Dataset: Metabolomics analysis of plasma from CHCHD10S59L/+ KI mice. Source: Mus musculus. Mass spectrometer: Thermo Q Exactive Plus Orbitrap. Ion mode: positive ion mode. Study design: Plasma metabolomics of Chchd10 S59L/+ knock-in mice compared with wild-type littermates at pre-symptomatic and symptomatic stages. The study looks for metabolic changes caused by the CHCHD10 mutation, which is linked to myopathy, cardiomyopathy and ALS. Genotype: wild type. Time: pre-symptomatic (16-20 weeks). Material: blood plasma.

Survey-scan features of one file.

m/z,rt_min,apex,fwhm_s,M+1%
256.105,2.23,1.2e6,7,15
208.071,2.23,9.9e5,12,-
165.011,2.23,9.8e5,13,-
531.346,2.23,8.5e5,9,-
165.028,2.23,4.9e5,11,-
106.087,2.24,1.4e6,3,-
151.031,2.24,4.7e5,12,-
138.995,2.24,5.2e5,6,-
320.100,2.25,8.5e5,10,19
182.063,2.25,5.3e5,9,-
130.050,2.26,1.6e6,5,8
172.061,2.26,7.7e5,5,-
139.123,2.26,5.9e5,23,-
149.024,2.26,4.7e5,25,-
530.343,2.26,2.5e6,15,-
190.072,2.27,1.7e6,5,-
379.195,2.27,7.0e5,11,-
74.097,2.28,3.3e6,18,6
254.187,2.28,6.6e5,12,-
356.255,2.28,5.3e5,6,-
291.244,2.29,6.6e5,7,-
268.105,2.29,5.4e5,10,-
76.040,2.31,5.0e5,5,-
259.166,2.31,3.5e6,7,-
405.222,2.31,1.2e6,9,-
300.203,2.32,1.1e6,7,-
118.087,2.33,2.7e6,52,-
283.176,2.33,1.6e6,7,17
287.197,2.35,8.0e5,7,-
414.338,2.35,6.6e5,5,-
314.197,2.35,5.4e5,9,-
301.140,2.35,6.0e5,8,-
468.227,2.35,1.8e6,3,32
293.096,2.35,1.0e6,8,-
385.160,2.35,6.1e5,6,-
228.088,2.35,5.2e5,14,-
83.061,2.36,1.7e6,46,-
269.089,2.36,9.7e5,5,-
284.332,2.36,9.1e5,7,-
290.208,2.36,8.7e5,3,18
430.226,2.36,5.7e5,9,-
228.124,2.36,1.9e6,5,12
230.139,2.36,1.9e6,10,-
298.116,2.36,1.8e6,6,13
387.175,2.36,1.8e6,11,23
152.057,2.36,1.5e6,5,-
287.161,2.36,9.7e5,6,16
130.160,2.36,7.2e5,13,-
390.338,2.36,6.7e5,7,36
196.134,2.36,6.0e5,10,-
133.102,2.36,5.9e5,10,-
151.112,2.37,5.6e5,10,-
168.139,2.37,5.5e5,11,-
72.082,2.37,4.7e5,6,-
416.112,2.37,1.8e6,6,22
237.088,2.37,9.0e5,5,-
219.077,2.37,7.7e5,5,-
234.098,2.37,6.9e5,6,-
210.038,2.37,5.8e5,2,-
276.109,2.37,5.2e5,5,-
166.073,2.38,2.0e6,7,7
315.192,2.38,1.5e6,7,18
271.050,2.38,1.3e6,5,-
230.103,2.38,1.3e6,4,-
247.093,2.38,9.8e5,5,-
166.050,2.38,7.5e5,5,-
162.055,2.38,5.7e5,6,-
248.114,2.39,2.1e6,5,-
170.045,2.39,1.9e6,3,10
288.077,2.39,1.5e6,5,-
142.050,2.39,1.4e6,5,-
212.092,2.39,1.3e6,5,-
246.098,2.39,1.0e6,11,-
184.097,2.39,5.3e5,5,-
241.082,2.39,5.1e5,4,-
270.096,2.39,4.7e5,3,-
226.039,2.39,7.2e5,7,-
188.056,2.39,1.3e6,4,-
447.233,2.40,2.7e6,9,25
257.114,2.40,1.3e6,7,15
235.072,2.40,8.4e5,6,15
370.369,2.40,5.0e5,8,26
258.182,2.41,2.4e6,10,15
217.061,2.41,1.2e6,6,-
223.145,2.41,8.7e5,9,-
420.235,2.41,6.1e5,6,-
176.056,2.44,5.2e5,6,-
202.108,2.45,5.2e5,5,-
294.004,2.47,5.0e5,16,-
85.029,2.48,2.5e6,12,-
127.039,2.48,8.9e5,13,-
145.050,2.49,2.3e6,12,-
97.029,2.49,1.1e6,11,-
163.061,2.49,9.4e5,14,-
168.033,2.49,5.9e5,9,16
138.043,2.50,6.1e5,11,-
126.022,2.51,1.1e6,11,-
182.045,2.51,6.8e5,4,-
143.118,2.51,5.5e5,11,-
271.166,2.51,1.7e6,9,13
427.118,2.52,2.1e6,10,20
303.156,2.56,8.1e5,9,-
366.338,2.56,5.6e5,10,34
213.124,2.56,5.3e5,12,-
238.094,2.57,2.1e6,11,12
271.093,2.57,1.2e6,6,14
428.219,2.57,1.0e6,9,-
222.114,2.57,7.1e5,20,-
256.301,2.58,2.2e6,8,-
230.151,2.58,1.4e6,12,-
187.145,2.58,9.3e5,12,12
212.140,2.58,6.9e5,12,-
342.338,2.58,5.6e5,7,-
228.135,2.58,5.1e5,9,-
217.083,2.59,1.7e6,9,-
163.043,2.59,4.8e5,8,-
181.053,2.60,1.1e6,9,-
200.056,2.60,7.6e5,9,-
256.092,2.61,6.8e5,12,-
136.062,2.62,1.7e6,9,7
517.304,2.62,1.1e6,21,-
208.072,2.62,7.7e5,10,-
538.282,2.62,6.4e5,23,30
480.279,2.63,3.0e6,24,-
186.149,2.63,2.6e6,11,-
462.269,2.63,2.6e6,20,32
254.095,2.63,1.9e6,12,19
228.124,2.63,1.1e6,11,-
375.175,2.63,8.7e5,32,-
312.131,2.63,5.7e5,10,-
385.160,2.63,5.6e5,11,26
378.087,2.63,5.0e5,9,-
344.229,2.63,9.6e5,10,-
300.145,2.64,6.3e5,10,-
185.093,2.64,4.7e5,10,-
137.096,2.65,4.9e5,13,-
216.124,2.67,3.0e6,11,12
134.045,2.67,1.0e6,9,-
156.102,2.68,1.1e6,12,-
227.086,2.68,6.4e5,10,-
220.082,2.68,6.2e5,19,-
222.098,2.70,2.6e6,15,9
168.066,2.70,1.3e6,14,11
206.045,2.71,3.0e6,12,12
126.055,2.71,1.2e6,16,-
278.107,2.71,1.0e6,11,-
235.093,2.71,7.5e5,16,-
96.045,2.71,6.9e5,15,-
628.540,2.71,5.6e5,13,33
383.266,2.71,5.1e5,13,-
106.087,2.72,1.7e6,45,-
627.537,2.72,1.1e6,14,-
237.106,2.72,8.2e5,18,17
435.396,2.72,5.9e5,9,-
317.115,2.72,4.7e5,11,-
258.134,2.74,6.4e5,14,-
287.103,2.74,5.2e5,7,-
225.050,2.76,5.5e5,14,-
212.067,2.77,2.1e6,5,12
223.093,2.77,1.3e6,11,9
205.042,2.78,1.9e6,21,-
223.053,2.78,1.9e6,17,-
226.155,2.78,1.7e6,12,13
231.135,2.78,1.2e6,6,10
481.283,2.78,9.8e5,23,15
184.097,2.78,5.6e5,6,-
516.300,2.78,3.4e6,22,-
301.177,2.78,1.5e6,8,-
283.166,2.78,5.2e5,12,-
244.166,2.79,7.0e5,12,14
499.293,2.79,1.0e6,19,-
222.080,2.79,4.7e5,10,-
256.074,2.84,4.9e5,11,-
134.082,2.85,2.6e6,56,-
184.061,2.85,6.0e5,6,-
335.143,2.86,1.8e6,22,-
202.071,2.86,1.3e6,5,12
358.198,2.86,5.3e5,8,-
209.073,2.87,9.1e5,9,-
226.100,2.88,5.4e5,11,-
165.103,2.90,1.7e6,5,11
151.116,2.90,5.7e5,28,-
205.069,2.91,1.4e6,9,-
258.109,2.91,1.3e6,9,10
72.082,2.92,5.6e5,20,-
74.097,2.92,2.0e6,19,6
245.075,2.92,1.5e6,9,-
242.064,2.92,5.7e5,7,-
415.170,2.93,3.3e6,15,-
162.076,2.93,3.0e6,37,-
343.144,2.93,8.2e5,15,-
275.161,2.93,3.2e6,6,14
445.217,2.93,5.1e5,19,-
217.119,2.94,7.8e5,6,-
414.133,2.94,6.0e5,45,-
416.173,2.94,8.2e5,10,-
297.143,2.94,7.9e5,2,-
260.054,2.94,5.8e5,9,-
244.079,2.95,3.3e6,8,12
364.122,2.95,1.0e6,14,-
257.150,2.95,5.3e5,5,-
177.047,2.95,2.6e6,11,-
238.194,2.95,8.5e5,5,-
207.039,2.95,6.0e5,9,-
222.069,2.95,1.6e6,10,-
224.066,2.95,5.2e5,10,-
341.100,2.96,4.9e5,5,-
127.073,2.96,5.3e5,7,-
128.062,2.97,5.5e5,2,-
197.055,2.97,1.7e6,11,19
115.054,2.97,1.3e6,4,-
179.044,2.97,9.4e5,12,-
116.062,2.97,7.3e5,2,-
280.120,2.97,6.8e5,15,-
61.041,2.98,1.8e6,2,-
477.243,2.98,6.5e5,22,-
142.078,2.98,5.3e5,5,-
336.147,2.98,5.0e5,19,-
279.117,3.00,3.0e6,23,-
118.087,3.00,2.9e6,6,-
238.004,3.00,1.9e6,5,-
388.255,3.00,1.4e6,11,-
116.062,3.00,7.3e5,2,-
141.010,3.00,6.9e5,12,-
240.000,3.00,6.4e5,5,-
391.207,3.00,7.4e5,16,-
154.123,3.01,3.4e6,2,-
112.076,3.01,7.8e5,31,-
151.031,3.01,2.1e6,13,-
168.039,3.01,5.7e5,14,-
163.031,3.02,2.2e6,15,-
61.041,3.02,1.7e6,3,-
129.070,3.02,5.9e5,9,-
153.028,3.02,6.5e5,11,-
181.060,3.03,3.2e6,17,-
130.062,3.03,1.5e6,9,-
307.129,3.03,8.9e5,17,-
74.061,3.03,8.7e5,106,-
165.028,3.03,6.7e5,14,-
389.154,3.03,4.9e5,7,-
126.019,3.03,2.6e6,16,-
67.055,3.03,4.8e5,4,-
128.016,3.04,1.1e6,12,-
222.086,3.04,3.4e6,16,15
221.093,3.04,1.7e6,15,-
210.058,3.04,1.4e6,15,-
321.144,3.04,9.9e5,12,-
116.062,3.04,7.6e5,3,-
153.070,3.04,4.8e5,8,-
166.042,3.05,1.6e6,17,-
172.153,3.05,1.5e6,13,-
197.129,3.05,1.3e6,14,-
419.201,3.05,5.1e5,10,-
361.159,3.05,7.9e5,11,-
227.103,3.05,6.4e5,8,-
191.044,3.05,5.9e5,10,-
152.026,3.06,1.9e6,15,-
228.269,3.06,4.6e5,13,-
238.004,3.06,2.0e6,6,18
115.054,3.06,1.3e6,8,-
136.112,3.06,9.3e5,16,-
128.062,3.06,8.6e5,9,-
320.152,3.07,3.0e6,20,-
213.160,3.07,9.8e5,8,-
274.188,3.07,1.6e6,13,19
327.192,3.07,8.2e5,3,-
167.044,3.07,5.0e5,2,-
165.047,3.07,8.9e5,16,-
353.208,3.07,6.1e5,7,-
239.999,3.08,6.9e5,5,-
122.097,3.08,2.5e6,2,-
228.074,3.09,1.0e6,6,-
86.061,3.09,1.6e6,3,-
211.047,3.10,2.5e6,6,14
215.159,3.10,1.5e6,14,-
84.045,3.10,8.1e5,6,-
156.102,3.10,8.7e5,11,-
180.102,3.10,4.9e5,6,-
429.186,3.11,2.0e6,17,37
189.047,3.11,1.6e6,16,-
165.010,3.11,1.3e6,17,-
150.059,3.11,1.1e6,3,-
116.062,3.11,6.6e5,2,-
185.067,3.11,5.6e5,5,-
139.076,3.11,4.7e5,10,-
237.999,3.11,6.9e5,2,-
224.090,3.12,7.1e5,7,-
144.081,3.12,6.3e5,8,-
182.063,3.12,4.8e5,5,-
347.143,3.13,3.1e6,21,-
202.108,3.13,2.2e6,12,-
74.097,3.13,1.7e6,7,-
86.061,3.13,2.0e6,6,-
238.197,3.13,1.9e6,7,19
150.059,3.13,1.2e6,6,-
214.119,3.13,4.6e5,9,-
137.096,3.14,5.6e5,12,-
461.212,3.14,4.9e5,28,-
122.097,3.15,2.9e6,5,-
61.041,3.15,1.7e6,8,-
348.147,3.15,6.9e5,18,-
240.195,3.15,5.8e5,8,-
312.120,3.15,2.9e6,6,-
106.087,3.16,1.7e6,13,-
115.054,3.16,1.0e6,5,-
88.076,3.17,2.2e6,38,-
313.123,3.17,4.9e5,6,-
223.989,3.17,4.6e5,3,-
296.170,3.18,2.6e6,12,-
363.175,3.18,5.9e5,12,-
238.002,3.19,1.3e6,7,17
122.097,3.20,3.0e6,2,-
231.135,3.20,2.5e6,7,-
74.097,3.20,2.1e6,4,-
432.269,3.21,6.4e5,8,-
232.138,3.21,4.7e5,3,-
61.041,3.22,1.7e6,3,-
359.143,3.23,2.8e6,19,21
277.138,3.23,1.8e6,18,-
263.122,3.23,1.1e6,12,-
405.186,3.24,8.7e5,22,31
74.061,3.24,6.9e5,106,-
238.199,3.24,5.6e5,6,-
118.087,3.25,3.0e6,177,-
139.123,3.25,5.2e5,75,-
344.183,3.25,5.2e5,9,-
83.061,3.25,1.6e6,26,7
413.143,3.25,7.1e5,5,-
72.082,3.25,6.0e5,57,-
367.272,3.26,1.7e6,11,22
400.117,3.26,9.5e5,16,-
144.081,3.26,6.0e5,6,13
225.160,3.26,5.5e5,34,-
224.114,3.27,7.0e5,7,-
151.116,3.27,6.5e5,48,-
227.176,3.27,5.2e5,10,-
256.074,3.28,6.2e5,7,17
61.041,3.29,1.3e6,29,-
120.066,3.29,1.2e6,10,-
266.076,3.33,7.3e5,14,-
106.087,3.34,1.7e6,166,-
174.077,3.34,2.4e6,7,-
384.116,3.37,5.8e5,8,-
105.071,3.38,6.2e5,19,-
391.170,3.39,1.7e6,19,-
351.138,3.41,5.8e5,21,-
124.076,3.43,4.8e5,5,-
228.098,3.46,2.4e6,13,11
432.282,3.46,8.2e5,12,-
188.092,3.46,4.9e5,10,-
113.048,3.47,5.7e5,17,-
83.061,3.54,1.6e6,18,-
307.129,3.54,1.3e6,15,20
157.134,3.54,1.1e6,13,-
140.107,3.54,6.8e5,13,-
200.140,3.56,1.5e6,13,-
418.254,3.59,1.9e6,22,-
339.142,3.59,7.4e5,6,14
138.092,3.59,5.6e5,13,-
253.129,3.59,5.1e5,8,16
272.150,3.59,5.1e5,11,-
241.057,3.66,5.5e5,9,10
160.076,3.67,2.5e6,9,12
311.107,3.67,6.3e5,11,-
254.105,3.68,6.9e5,9,-
330.167,3.70,1.9e6,7,-
375.225,3.70,7.5e5,6,-
243.135,3.70,1.0e6,5,12
213.088,3.71,5.7e5,4,20
242.114,3.71,7.0e5,11,15
115.064,3.71,5.3e5,1,-
342.141,3.72,6.7e5,5,12
355.174,3.74,7.5e5,7,-
443.226,3.75,5.4e5,6,-
61.041,3.76,1.2e6,2,-
114.053,3.76,7.5e5,3,-
447.197,3.76,4.8e5,19,-
405.149,3.77,7.0e5,15,26
377.154,3.78,2.8e6,18,23
114.099,3.78,6.3e5,2,-
419.257,3.78,5.0e5,24,-
116.071,3.79,3.1e6,184,-
61.041,3.79,1.2e6,4,-
112.051,3.79,4.9e5,4,-
115.064,3.79,2.6e6,10,-
147.077,3.79,5.7e5,19,-
151.116,3.79,4.6e5,6,-
273.106,3.80,1.6e6,14,19
201.984,3.81,1.8e6,16,5
86.072,3.81,6.1e5,6,-
228.129,3.81,8.4e5,10,-
462.243,3.82,5.8e5,24,-
155.155,3.82,9.8e5,11,-
256.092,3.84,3.1e6,16,17
83.061,3.84,1.7e6,127,-
114.054,3.86,1.3e6,2,-
311.197,3.86,1.2e6,10,-
114.054,3.91,5.1e5,3,-
217.119,3.93,2.7e6,8,11
201.087,3.96,4.7e5,12,-
